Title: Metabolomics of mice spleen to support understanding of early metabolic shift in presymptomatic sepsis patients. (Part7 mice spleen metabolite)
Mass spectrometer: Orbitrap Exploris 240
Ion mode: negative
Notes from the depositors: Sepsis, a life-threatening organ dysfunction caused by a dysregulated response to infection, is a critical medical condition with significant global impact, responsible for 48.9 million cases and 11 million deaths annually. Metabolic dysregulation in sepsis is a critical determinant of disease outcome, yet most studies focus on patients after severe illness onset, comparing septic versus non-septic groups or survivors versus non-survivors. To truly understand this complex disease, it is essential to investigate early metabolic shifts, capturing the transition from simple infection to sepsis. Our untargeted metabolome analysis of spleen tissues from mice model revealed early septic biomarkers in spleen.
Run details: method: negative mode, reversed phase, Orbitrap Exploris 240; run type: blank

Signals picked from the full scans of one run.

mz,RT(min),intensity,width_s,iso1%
132.868,1.09,9.6e5,5,-
394.891,1.09,4.6e5,3,-
248.960,1.09,3.5e5,2,-
136.863,1.09,3.0e5,5,-
326.903,1.09,2.2e5,3,-
159.869,1.09,2.1e5,4,-
98.907,1.09,1.9e5,4,-
121.913,1.09,1.6e5,2,-
178.880,1.09,1.6e5,2,-
258.916,1.09,1.4e5,4,-
205.840,1.12,2.4e6,5,-
207.837,1.12,2.4e6,5,-
125.873,1.12,2.2e6,8,3
197.808,1.12,1.9e6,2,-
195.811,1.12,1.4e6,2,-
161.850,1.12,1.0e6,5,-
163.847,1.12,9.5e5,5,-
209.834,1.12,7.8e5,5,-
100.934,1.12,6.1e5,5,-
116.928,1.12,3.3e5,14,-
119.908,1.12,3.2e5,3,-
165.844,1.12,3.1e5,5,-
189.871,1.12,2.2e5,8,-
179.842,1.12,1.8e5,2,-
172.958,1.12,1.5e5,3,-
203.844,1.12,1.4e5,2,-
143.884,1.12,1.3e5,3,-
126.881,1.12,1.3e5,4,-
169.834,1.12,1.1e5,3,-
211.831,1.12,1.1e5,2,-
257.819,1.13,1.6e6,2,-
255.822,1.13,1.6e6,3,-
219.845,1.13,1.6e6,3,-
221.842,1.13,1.0e6,3,-
160.842,1.13,7.6e5,3,-
162.839,1.13,6.6e5,3,-
259.816,1.13,5.7e5,2,-
170.833,1.13,4.0e5,3,-
265.851,1.13,2.9e5,3,-
168.836,1.13,2.8e5,3,-
172.830,1.13,2.4e5,3,-
164.836,1.13,2.3e5,3,-
267.848,1.13,2.1e5,3,-
223.840,1.13,2.0e5,3,-
174.829,1.13,1.1e5,3,-
229.874,1.14,4.3e5,5,-
256.955,1.14,2.4e5,4,-
231.871,1.14,1.5e5,5,-
129.936,1.16,2.8e5,7,-
239.903,1.16,1.9e5,5,-
144.923,1.16,1.5e5,11,-
123.902,1.18,1.5e5,9,-
223.902,1.18,1.3e5,4,-
135.902,1.19,1.8e6,8,-
252.916,1.19,1.8e5,3,-
242.887,1.19,1.2e5,3,-
151.077,1.22,2.9e5,3,-
205.014,1.23,6.9e5,2,-
204.018,1.23,5.3e5,2,-
68.996,1.23,4.2e5,7,-
105.017,1.23,2.4e5,2,-
239.911,1.23,1.9e5,2,-
249.940,1.23,1.7e5,2,-
222.985,1.23,1.6e5,4,-
176.979,1.23,1.6e5,4,-
195.903,1.23,1.6e5,4,13
229.882,1.23,1.5e5,3,-
231.879,1.23,1.0e5,3,-
185.875,1.24,2.8e5,5,18
173.926,1.24,1.3e5,11,-
132.868,1.29,4.0e5,7,-
102.949,1.29,2.7e5,4,-
135.902,1.30,1.9e6,4,-
116.928,1.32,2.4e5,28,-
153.913,1.32,1.7e5,188,-
125.873,1.33,1.6e6,4,-
127.870,1.33,9.4e5,7,3
215.905,1.38,4.5e5,3,-
179.928,1.38,3.0e5,3,-
217.902,1.38,2.8e5,3,-
189.957,1.38,1.7e5,3,-
178.978,1.39,1.5e6,49,4
132.868,1.39,9.2e5,5,-
112.986,1.39,8.9e5,11,-
134.865,1.39,8.6e5,5,-
68.996,1.39,5.0e5,18,-
215.160,1.39,4.1e5,3,-
102.949,1.39,3.5e5,11,-
136.910,1.39,2.4e5,4,-
152.120,1.39,2.1e5,3,-
134.988,1.39,1.5e5,41,-
256.955,1.39,1.2e5,8,-
155.874,1.40,4.3e5,8,-
136.863,1.40,2.9e5,5,-
157.872,1.40,2.9e5,8,-
162.839,1.40,2.8e5,5,-
160.842,1.40,2.6e5,5,-
126.881,1.40,1.9e5,5,-
170.871,1.40,1.7e5,5,-
172.868,1.40,1.4e5,5,-
